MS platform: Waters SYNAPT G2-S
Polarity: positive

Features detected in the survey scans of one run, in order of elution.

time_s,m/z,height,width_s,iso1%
747,255.122,3.7e2,99,-
747,192.113,3.2e2,106,-
747,184.111,2.6e2,47,-
747,243.928,2.1e2,44,-
747,204.150,2.1e2,35,-
747,152.108,2.1e2,44,-
747,239.147,1.7e2,44,-
747,262.114,1.5e2,32,-
747,302.927,1.5e2,36,-
752,350.267,3.6e2,52,-
752,610.176,3.4e2,83,-
752,181.108,3.3e2,75,-
752,454.828,2.8e2,70,-
752,313.162,2.5e2,56,-
752,181.073,2.4e2,35,-
752,126.086,2.2e2,83,-
752,630.791,2.2e2,36,-
752,258.139,1.9e2,31,-
752,262.181,1.9e2,55,-
755,310.914,6.5e2,75,-
755,331.208,4.9e2,64,-
755,766.750,3.5e2,21,-
755,714.741,3.0e2,52,-
755,366.241,2.7e2,131,-
755,411.864,2.3e2,56,-
755,155.118,2.2e2,31,-
755,621.270,1.9e2,39,-
760,377.120,1.0e3,175,-
760,166.109,4.6e2,214,-
760,287.147,3.2e2,59,-
760,461.141,3.1e2,118,-
760,356.191,3.1e2,134,-
760,334.098,3.1e2,47,-
760,305.155,3.0e2,116,-
760,217.143,2.6e2,39,-
760,207.123,2.3e2,70,-
760,150.092,2.3e2,64,-
760,180.066,2.2e2,72,-
760,488.271,2.1e2,44,-
760,441.297,2.1e2,36,-
763,218.108,4.6e2,75,-
763,614.815,4.4e2,67,-
763,333.150,4.0e2,23,-
763,249.048,4.0e2,119,-
763,182.189,3.8e2,31,-
763,148.112,3.7e2,119,-
763,245.115,3.5e2,64,-
763,509.197,3.5e2,98,-
763,646.757,3.4e2,47,-
763,400.216,3.3e2,76,-
763,259.119,2.5e2,52,-
763,325.272,2.5e2,36,-
763,126.104,2.4e2,20,-
763,308.207,2.0e2,24,-
763,681.277,1.6e2,36,-
767,137.108,9.7e2,243,-
767,163.123,3.3e2,186,-
767,206.128,2.8e2,64,-
767,126.092,2.4e2,32,-
767,190.108,2.4e2,39,-
767,368.426,2.3e2,39,-
767,183.094,2.0e2,23,-
767,136.048,1.9e2,64,-
767,842.693,1.7e2,24,-
771,332.331,5.7e2,44,-
771,194.131,3.5e2,44,-
771,232.169,2.7e2,36,-
771,245.136,2.5e2,31,-
771,836.748,2.3e2,31,-
771,231.140,1.9e2,16,-
775,333.094,1.0e3,206,-
775,164.118,7.0e2,144,-
775,152.119,6.5e2,51,-
775,103.076,4.1e2,99,-
775,240.003,3.9e2,41,-
775,189.052,3.5e2,51,-
775,499.153,2.9e2,16,-
775,301.137,2.3e2,39,-
775,177.139,2.1e2,79,-
775,162.128,1.9e2,28,-
775,143.960,1.8e2,28,-
780,227.126,4.9e2,44,-
780,147.092,3.7e2,83,-
780,353.208,3.4e2,60,-
780,467.203,3.1e2,24,-
780,202.135,3.1e2,31,-
780,277.104,3.0e2,114,-
780,445.167,2.6e2,28,-
780,337.236,2.4e2,28,-
780,189.139,1.6e2,31,-
783,289.068,6.6e2,83,-
783,483.177,3.6e2,28,-
788,138.103,1.2e3,219,-
788,109.076,9.8e2,246,-
788,421.146,7.6e2,20,-
788,136.088,5.7e2,103,-
788,135.092,4.4e2,25,-
788,463.876,3.7e2,39,-
788,191.129,3.6e2,92,-
788,179.129,3.4e2,15,-
788,834.754,2.9e2,36,-
788,831.682,2.8e2,15,-
788,274.098,2.5e2,28,-
788,769.325,1.8e2,20,-
791,123.092,1.6e3,238,-
791,164.128,1.2e3,20,-
791,107.061,1.1e3,20,-
791,290.074,9.4e2,172,-
791,185.115,7.2e2,115,-
791,207.126,5.8e2,20,-
791,479.851,5.7e2,25,-
791,187.095,4.5e2,48,-
791,168.113,4.4e2,28,-
791,154.098,4.0e2,28,-
791,193.131,3.2e2,33,-
791,261.073,2.7e2,48,-
791,121.076,2.3e2,31,-
795,122.097,1.5e3,226,-
795,110.072,9.4e2,80,-
795,178.122,8.8e2,25,-
795,139.915,8.2e2,20,-
795,724.777,6.9e2,20,-
795,405.174,6.4e2,44,-
795,292.072,6.2e2,25,-
795,411.858,5.9e2,20,-
795,259.915,5.3e2,31,-
795,123.942,4.7e2,28,-
795,203.131,4.2e2,20,-
795,395.888,3.6e2,20,-
795,637.243,3.3e2,111,-
795,632.781,2.9e2,52,-
799,387.136,1.6e3,12,-
799,112.896,1.3e3,23,-
799,494.810,1.2e3,20,-
799,342.860,1.2e3,15,-
799,452.833,1.2e3,15,-
799,264.844,1.2e3,15,-
799,562.795,1.1e3,15,-
799,276.871,1.0e3,15,-
799,520.818,1.0e3,12,-
799,234.893,8.8e2,12,-
799,206.886,7.9e2,24,-
799,672.768,7.4e2,12,-
799,604.782,7.1e2,12,-
799,266.843,7.0e2,12,-
799,426.822,6.7e2,15,-
799,714.747,6.7e2,20,-
799,756.731,6.6e2,12,-
799,400.818,6.3e2,23,-
799,532.849,6.0e2,20,-
799,114.894,5.9e2,15,-
799,290.846,5.8e2,15,-
799,139.098,5.3e2,200,-
799,139.087,5.2e2,20,-
799,438.857,4.9e2,15,-
799,291.861,3.8e2,53,-
799,201.112,3.4e2,48,-
803,144.081,1.2e3,13,-
808,145.982,5.3e2,24,-
811,213.889,1.5e3,15,-
811,197.915,1.4e3,12,-
811,133.064,1.2e3,28,-
811,225.911,1.1e3,12,-
811,214.896,3.9e2,20,-
816,111.969,1.3e3,39,-
816,115.980,7.6e2,28,-
816,105.964,6.2e2,20,-
816,202.893,4.2e2,36,-
819,139.963,5.9e2,28,-
819,160.964,4.1e2,55,-
819,173.871,3.7e2,28,-
819,347.816,3.7e2,15,-
819,121.958,3.6e2,20,-
819,156.967,3.3e2,39,-
819,151.944,2.8e2,35,-
819,234.884,2.2e2,39,-
819,183.958,2.1e2,47,-
823,247.892,1.6e3,39,-
823,279.865,1.3e3,28,31
823,392.814,1.0e3,28,-
823,219.898,9.2e2,20,-
823,258.889,7.5e2,43,-
823,149.955,7.3e2,28,-
823,186.958,6.2e2,24,-
823,100.932,5.9e2,51,-
823,260.863,5.8e2,24,-
823,138.973,5.2e2,51,-
823,193.930,5.1e2,59,-
823,185.893,4.9e2,24,-
823,140.995,4.5e2,15,-
823,187.406,4.5e2,24,-
823,261.907,4.4e2,15,-
823,293.853,3.3e2,31,-
823,339.829,2.3e2,31,-
823,146.953,2.1e2,39,-
827,307.860,1.5e3,63,-
827,135.992,1.4e3,31,-
827,101.940,1.4e3,39,-
827,124.956,1.2e3,47,-
827,234.862,1.0e3,39,-
827,172.862,9.0e2,31,-
827,258.885,8.7e2,24,-
827,217.860,8.4e2,28,-
827,246.862,7.9e2,43,-
827,222.960,7.3e2,35,-
827,219.930,6.5e2,39,-
827,188.938,6.3e2,47,-
827,177.902,5.9e2,51,-
827,136.463,5.4e2,23,-
827,396.792,5.1e2,24,-
827,238.934,5.0e2,28,-
827,385.838,3.9e2,44,-
827,124.976,3.5e2,31,-
827,221.912,3.5e2,40,-
827,240.391,3.5e2,31,-
827,408.853,3.1e2,39,-
827,168.922,3.0e2,36,-
827,295.835,2.7e2,36,-
827,278.343,2.4e2,28,-
827,311.837,2.3e2,31,-
827,379.786,2.3e2,31,-
827,301.888,2.3e2,55,-
831,303.883,1.4e3,39,-
831,218.867,1.3e3,24,-
831,145.930,1.2e3,39,-
831,411.755,1.2e3,20,35
831,276.884,8.7e2,39,-
831,367.826,7.3e2,28,-
831,322.889,6.8e2,23,-
831,453.786,6.7e2,20,-
831,192.922,6.7e2,31,-
831,160.966,4.9e2,31,-
831,169.933,4.8e2,21,-
831,325.869,4.6e2,31,-
831,210.940,4.4e2,24,-
831,192.931,4.3e2,36,-
831,180.424,3.5e2,21,-
831,174.878,3.4e2,32,-
831,171.420,3.2e2,21,-
831,104.959,3.1e2,28,-
831,248.901,3.1e2,39,-
831,425.789,2.9e2,20,-
831,138.960,2.9e2,28,-
831,178.909,2.7e2,67,-
831,259.894,2.7e2,44,-
831,157.962,2.5e2,40,-
831,295.855,2.3e2,16,-
831,263.871,1.6e2,31,-
836,201.887,1.6e3,36,-
836,237.934,1.6e3,62,-
836,213.922,1.1e3,55,-
836,128.972,3.5e2,48,-
836,317.854,2.3e2,28,-
836,297.876,2.3e2,36,-
836,127.972,2.0e2,28,-
839,150.915,7.5e2,47,-
839,348.886,4.1e2,40,-
839,131.962,4.1e2,36,-
839,173.931,3.5e2,47,-
839,233.877,3.1e2,52,-
839,269.875,3.0e2,47,-
839,267.875,2.9e2,23,-
839,263.861,2.7e2,51,-
839,313.884,2.3e2,28,-
839,149.962,2.0e2,39,-
839,191.921,1.5e2,36,-
844,185.928,3.1e2,60,-
844,199.942,2.4e2,31,-
844,206.949,2.2e2,36,-
844,368.829,2.1e2,32,-
844,207.943,1.7e2,28,-
844,367.890,1.5e2,20,-
847,411.758,7.7e2,24,-
847,197.900,5.8e2,36,-
847,231.890,2.9e2,24,-
847,194.940,2.7e2,44,-
847,189.946,2.4e2,28,-
847,256.880,2.3e2,23,-
847,277.868,1.7e2,36,-
850,191.932,7.7e2,40,-
850,251.901,4.3e2,36,-
850,218.864,2.1e2,28,-
850,116.928,2.0e2,44,-
850,135.946,1.5e2,24,-
855,310.938,3.3e2,55,-
855,131.965,3.1e2,48,-
855,305.865,2.3e2,28,-
858,269.917,4.6e2,47,-
858,246.892,4.1e2,55,-
858,275.879,3.8e2,31,-
858,227.949,1.7e2,28,-
858,172.859,1.6e2,28,-
858,374.844,1.4e2,31,-
867,186.901,2.2e2,23,-
871,273.892,5.1e2,19,-
871,392.820,2.8e2,28,-
871,240.885,1.5e2,28,-
875,210.936,4.3e2,28,-
875,334.827,2.1e2,23,-
875,193.907,1.7e2,23,-
875,347.851,1.4e2,31,-
878,375.850,4.5e2,19,-
878,287.097,4.2e2,19,-
883,207.110,2.1e2,24,-
